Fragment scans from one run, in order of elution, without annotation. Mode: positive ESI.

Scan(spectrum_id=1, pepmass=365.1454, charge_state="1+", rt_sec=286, mass_to_charge=[365.1436, 90.9769, 80.9481, 64.9781], intensity=[999, 125, 97, 86])

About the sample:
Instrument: Q Exactive
Study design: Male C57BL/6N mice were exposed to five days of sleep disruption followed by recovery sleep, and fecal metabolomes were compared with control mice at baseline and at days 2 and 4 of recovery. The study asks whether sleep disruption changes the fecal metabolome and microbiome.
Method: C18 UHPLC, Q Exactive, positive mode
Run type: blank
Data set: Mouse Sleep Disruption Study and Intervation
